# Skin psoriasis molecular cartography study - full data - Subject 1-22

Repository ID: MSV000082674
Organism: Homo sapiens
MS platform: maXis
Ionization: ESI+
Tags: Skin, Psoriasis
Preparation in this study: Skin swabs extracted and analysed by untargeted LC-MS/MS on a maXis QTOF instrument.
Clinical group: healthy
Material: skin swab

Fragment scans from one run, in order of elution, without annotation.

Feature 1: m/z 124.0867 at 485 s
[
107.0649 = 0.029
124.0869 = 1.000
]

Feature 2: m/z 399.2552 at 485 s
[
117.0889 = 0.188
123.1138 = 0.764
127.0722 = 0.388
137.1284 = 0.482
139.0742 = 0.576
195.0860 = 0.565
197.0757 = 0.670
199.0780 = 1.000
211.0838 = 0.435
259.0887 = 0.764
283.2548 = 0.424
379.3635 = 0.247
383.3093 = 0.271
397.2059 = 0.435
397.3421 = 0.412
]

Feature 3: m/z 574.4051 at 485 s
[
89.0550 = 0.275
90.9975 = 0.337
118.0807 = 0.311
133.0851 = 0.528
134.0885 = 0.347
164.1266 = 0.368
175.1022 = 0.487
175.9285 = 0.280
176.0972 = 0.352
177.1173 = 1.000
188.1019 = 0.565
221.1371 = 0.368
232.1224 = 0.290
240.1443 = 0.347
243.1218 = 0.368
284.1882 = 0.321
287.1476 = 0.668
290.1197 = 0.357
319.1873 = 0.321
333.1870 = 0.290
353.2266 = 0.311
377.2138 = 0.788
409.2903 = 0.316
419.2141 = 0.326
427.3583 = 0.316
440.2614 = 0.280
470.4277 = 0.295
515.3492 = 0.301
545.3739 = 0.275
557.3996 = 0.280
565.3923 = 0.275
565.4281 = 0.347
565.8996 = 0.591
571.3948 = 0.363
571.5244 = 0.311
]

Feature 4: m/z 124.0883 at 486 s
[
123.0932 = 0.038
124.0369 = 0.124
124.0866 = 1.000
]

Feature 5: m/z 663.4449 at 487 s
[
95.0842 = 0.109
172.0110 = 0.077
183.0687 = 0.062
191.0698 = 0.077
191.1109 = 0.203
199.1332 = 0.118
209.0773 = 0.151
211.0972 = 0.074
231.1690 = 0.104
269.1926 = 0.114
287.2435 = 0.085
309.2202 = 0.060
323.2707 = 0.077
337.1630 = 0.111
367.2130 = 0.081
379.2163 = 0.083
387.2496 = 0.097
391.2947 = 0.077
407.2002 = 0.162
409.2172 = 0.111
418.1125 = 0.099
419.3219 = 0.097
421.4030 = 0.092
457.4068 = 0.065
465.3169 = 0.067
477.3625 = 0.157
504.3388 = 0.074
519.3559 = 0.076
521.3228 = 0.097
533.2740 = 0.070
533.3217 = 0.076
565.3867 = 0.063
579.4062 = 0.090
661.2948 = 0.063
661.4335 = 0.208
663.4482 = 1.000
]

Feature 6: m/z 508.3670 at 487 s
[
89.0651 = 0.418
133.0928 = 0.582
177.1111 = 1.000
195.0961 = 0.225
195.1349 = 0.394
197.0844 = 0.230
197.1301 = 0.239
209.1092 = 0.155
221.1331 = 0.160
232.1054 = 0.169
239.1363 = 0.235
243.1230 = 0.254
259.1124 = 0.197
261.0717 = 0.296
284.1875 = 0.244
297.3112 = 0.338
303.1504 = 0.300
305.1965 = 0.272
309.2116 = 0.211
341.3559 = 0.432
385.3751 = 0.211
396.2450 = 0.169
409.0053 = 0.197
422.2531 = 0.141
425.3809 = 0.254
443.2818 = 0.221
458.4091 = 0.136
471.3778 = 0.315
488.3570 = 0.192
491.3719 = 0.188
505.3475 = 0.225
508.3673 = 0.549
]

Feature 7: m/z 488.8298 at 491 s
[
97.1033 = 0.322
133.0881 = 1.000
229.1261 = 0.339
233.1165 = 0.768
249.1611 = 0.804
274.0228 = 0.679
297.3282 = 0.411
357.1508 = 0.911
459.2725 = 0.768
481.2644 = 0.607
486.3323 = 0.946
487.1028 = 0.500
]

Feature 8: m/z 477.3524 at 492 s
[
89.0568 = 0.115
238.0297 = 0.139
249.1286 = 0.050
309.1808 = 0.117
418.2243 = 0.080
443.2999 = 0.065
443.3356 = 0.106
475.3272 = 0.087
475.3893 = 0.048
477.3517 = 1.000
]

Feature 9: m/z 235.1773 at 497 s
[
86.0963 = 1.000
125.0799 = 0.145
162.0903 = 0.199
177.1213 = 0.262
178.1427 = 0.138
182.9736 = 0.121
193.0937 = 0.170
194.1181 = 0.170
219.1218 = 0.241
233.1243 = 0.131
]

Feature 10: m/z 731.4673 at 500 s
[
83.0621 = 0.081
99.0438 = 0.089
115.0753 = 0.128
117.0908 = 0.232
118.0911 = 0.138
133.0800 = 0.094
140.0696 = 0.122
157.1176 = 0.139
158.1125 = 0.124
173.1165 = 0.243
175.1314 = 0.265
176.1362 = 0.129
185.0732 = 0.107
215.1602 = 0.087
233.1694 = 0.441
242.1689 = 0.096
251.1839 = 0.139
291.2060 = 0.111
307.1884 = 0.084
313.1906 = 0.106
339.1301 = 0.092
349.2690 = 0.227
353.2155 = 0.094
373.1882 = 0.129
395.3268 = 0.096
402.2335 = 0.091
407.3068 = 0.151
411.1559 = 0.124
455.2692 = 0.082
545.3678 = 0.134
563.3619 = 0.096
612.9270 = 0.104
619.4243 = 0.084
621.4109 = 0.089
644.3752 = 0.087
731.4697 = 1.000
]

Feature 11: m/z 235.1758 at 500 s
[
86.0912 = 0.079
235.1791 = 1.000
]

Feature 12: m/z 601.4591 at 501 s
[
124.0888 = 0.089
163.0671 = 0.104
167.1038 = 0.151
189.1092 = 0.219
191.0212 = 0.064
193.1209 = 0.093
197.1340 = 0.106
231.1512 = 0.077
233.1751 = 0.142
249.0674 = 0.066
249.1694 = 0.066
259.0386 = 0.038
304.1384 = 0.071
347.2151 = 0.066
352.9245 = 0.064
381.3525 = 0.128
383.3641 = 0.040
393.3151 = 0.073
393.3575 = 0.062
401.2213 = 0.068
411.3301 = 0.060
411.3769 = 0.097
412.3768 = 0.058
413.3783 = 0.106
433.1714 = 0.071
473.3232 = 0.069
485.2310 = 0.100
486.6745 = 0.033
526.4128 = 0.040
533.3777 = 0.046
567.4155 = 0.071
581.4838 = 0.066
598.4782 = 0.170
599.4248 = 0.040
599.4713 = 0.031
601.4671 = 1.000
]

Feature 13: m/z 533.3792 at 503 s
[
80.9455 = 0.045
113.0607 = 0.099
127.0661 = 0.068
149.0945 = 0.045
185.1091 = 0.043
194.9945 = 0.061
206.0502 = 0.085
207.1047 = 0.066
227.0586 = 0.054
257.2072 = 0.036
270.8264 = 0.057
271.1922 = 0.061
277.1534 = 0.062
279.1579 = 0.057
282.2740 = 0.036
299.1901 = 0.040
304.2326 = 0.032
375.2463 = 0.038
385.3667 = 0.078
406.7833 = 0.046
417.3590 = 0.053
489.8107 = 0.051
495.3960 = 0.050
512.8193 = 0.072
531.2059 = 0.050
531.3701 = 0.050
533.3773 = 1.000
]

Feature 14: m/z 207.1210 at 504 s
[
80.9477 = 0.088
148.0836 = 0.213
163.0960 = 0.050
165.1113 = 0.066
165.2037 = 0.018
166.0942 = 0.146
166.1149 = 0.109
207.1248 = 1.000
]

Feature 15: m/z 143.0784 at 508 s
[
101.0729 = 0.542
143.0796 = 1.000
]

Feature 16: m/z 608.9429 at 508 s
[
101.0735 = 0.237
109.0989 = 0.222
115.1095 = 0.613
116.1162 = 0.195
123.1200 = 0.290
140.0670 = 0.192
169.0363 = 0.226
172.1411 = 0.150
173.1529 = 1.000
175.1348 = 0.248
205.1567 = 0.263
211.1387 = 0.211
223.0686 = 0.180
231.1959 = 0.286
233.1805 = 0.327
239.2345 = 0.207
249.2022 = 0.259
257.1544 = 0.301
272.1902 = 0.320
298.7347 = 0.184
311.2144 = 0.271
327.2333 = 0.169
355.0639 = 0.184
385.2154 = 0.184
409.3448 = 0.150
427.3067 = 0.195
429.2881 = 0.184
445.1743 = 0.188
487.3430 = 0.180
510.5088 = 0.229
563.3903 = 0.199
591.2836 = 0.154
606.4433 = 0.259
606.4867 = 0.173
608.9462 = 0.489
]

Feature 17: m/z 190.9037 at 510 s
[
104.0424 = 0.431
173.0296 = 0.138
173.0855 = 1.000
]

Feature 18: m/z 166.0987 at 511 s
[
83.0589 = 0.023
124.0860 = 0.223
151.0073 = 0.016
166.0973 = 1.000
]

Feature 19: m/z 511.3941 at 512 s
[
93.0681 = 0.265
123.0758 = 0.150
166.0969 = 0.201
179.1233 = 0.211
191.0838 = 0.144
191.1093 = 0.176
219.1006 = 0.121
235.0826 = 0.115
237.0706 = 0.102
255.2560 = 0.176
259.1372 = 0.150
265.1006 = 0.045
274.7994 = 0.160
313.2749 = 0.188
343.9591 = 0.115
385.1661 = 0.102
437.3574 = 0.115
445.2376 = 0.064
469.3437 = 0.125
471.0721 = 0.112
509.2717 = 0.057
511.3947 = 1.000
]

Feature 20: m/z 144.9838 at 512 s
[
85.0355 = 0.043
102.0771 = 0.257
103.0526 = 0.506
104.0426 = 1.000
121.9659 = 0.565
144.9811 = 0.925
]

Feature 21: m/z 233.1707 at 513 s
[
147.0114 = 1.000
157.0542 = 0.759
174.1055 = 0.815
]

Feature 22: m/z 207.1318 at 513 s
[
165.1137 = 1.000
166.0951 = 0.224
166.1179 = 0.355
191.0911 = 0.141
]

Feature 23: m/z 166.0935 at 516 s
[
107.0630 = 0.078
120.0835 = 0.034
124.0879 = 0.235
125.0759 = 0.086
148.0880 = 0.044
151.0110 = 0.028
166.0972 = 1.000
]

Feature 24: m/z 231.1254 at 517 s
[
150.0609 = 0.108
173.9497 = 0.154
189.0583 = 0.151
190.0574 = 0.157
190.0935 = 0.241
191.1161 = 0.235
202.1439 = 0.205
231.1235 = 1.000
]

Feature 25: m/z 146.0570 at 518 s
[
87.0168 = 0.175
103.0456 = 0.151
103.9584 = 0.125
104.0460 = 1.000
121.9721 = 0.130
123.9646 = 0.413
129.0334 = 0.180
130.0222 = 0.112
146.0539 = 0.214
]

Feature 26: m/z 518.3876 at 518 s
[
101.0658 = 0.247
195.0122 = 0.143
195.1027 = 0.183
221.1093 = 0.137
232.0978 = 0.143
233.1152 = 1.000
234.1145 = 0.150
235.1206 = 0.140
290.1865 = 0.183
344.7686 = 0.090
353.2584 = 0.143
356.3356 = 0.147
479.0222 = 0.123
515.3973 = 0.127
516.2761 = 0.120
516.3771 = 0.107
516.4417 = 0.213
518.3845 = 0.840
]

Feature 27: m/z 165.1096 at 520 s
[
103.0720 = 0.078
107.0570 = 0.105
124.0871 = 0.849
125.0851 = 0.232
148.0909 = 0.270
165.1133 = 1.000
]

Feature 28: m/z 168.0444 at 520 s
[
85.0383 = 0.244
109.0011 = 0.277
111.0608 = 0.343
126.0771 = 0.319
151.0082 = 0.258
152.0040 = 1.000
166.0914 = 0.150
]

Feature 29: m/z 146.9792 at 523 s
[
103.0488 = 0.128
104.0508 = 0.122
105.9506 = 0.091
123.9639 = 1.000
146.9811 = 0.581
]

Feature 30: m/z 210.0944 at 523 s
[
150.0634 = 0.203
151.9982 = 0.150
168.0769 = 1.000
186.9949 = 0.183
]
